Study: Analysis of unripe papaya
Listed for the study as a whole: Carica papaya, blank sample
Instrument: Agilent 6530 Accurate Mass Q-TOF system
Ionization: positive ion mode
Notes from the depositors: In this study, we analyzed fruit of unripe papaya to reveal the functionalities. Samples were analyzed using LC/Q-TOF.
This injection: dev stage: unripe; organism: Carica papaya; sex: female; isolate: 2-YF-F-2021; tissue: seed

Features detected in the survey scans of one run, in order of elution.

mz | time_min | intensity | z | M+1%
367.076 | 14.77 | 2.5e3 | 1 | 19
167.070 | 14.78 | 1.6e3 | - | -
184.036 | 14.78 | 1.2e3 | - | -
347.150 | 14.79 | 3.4e3 | - | -
135.100 | 14.91 | 1.6e3 | - | -
412.276 | 14.91 | 1.4e3 | - | -
316.213 | 14.92 | 1.3e3 | - | -
128.024 | 14.92 | 1.2e3 | - | -
182.973 | 14.93 | 1.5e3 | - | -
412.282 | 14.93 | 1.2e3 | - | -
149.044 | 14.95 | 1.4e3 | - | -
112.004 | 15.00 | 1.8e3 | - | -
152.035 | 15.01 | 1.4e3 | - | -
312.162 | 15.02 | 2.4e3 | - | -
130.964 | 15.02 | 1.5e3 | - | -
139.038 | 15.04 | 1.2e3 | - | -
140.953 | 15.08 | 1.3e3 | - | -
149.043 | 15.14 | 1.5e3 | - | -
158.003 | 15.16 | 1.6e3 | - | -
135.100 | 15.16 | 1.2e3 | - | -
140.951 | 15.17 | 1.3e3 | - | -
300.199 | 15.21 | 1.5e3 | - | -
169.048 | 15.24 | 1.2e3 | - | -
128.024 | 15.24 | 1.3e3 | - | -
223.987 | 15.26 | 1.8e3 | - | -
273.184 | 15.26 | 1.2e3 | - | -
182.969 | 15.29 | 1.3e3 | - | -
152.035 | 15.29 | 1.3e3 | - | -
151.948 | 15.35 | 1.4e3 | - | -
182.972 | 15.37 | 1.3e3 | - | -
381.113 | 15.40 | 1.4e3 | - | -
197.079 | 15.42 | 1.8e3 | - | -
130.963 | 15.42 | 1.2e3 | - | -
128.023 | 15.42 | 1.6e3 | - | -
182.976 | 15.47 | 1.4e3 | - | -
366.126 | 15.49 | 1.7e3 | - | -
376.156 | 15.52 | 1.8e3 | - | -
344.224 | 15.52 | 1.8e3 | - | -
152.033 | 15.58 | 1.3e3 | - | -
254.173 | 15.58 | 1.4e3 | - | -
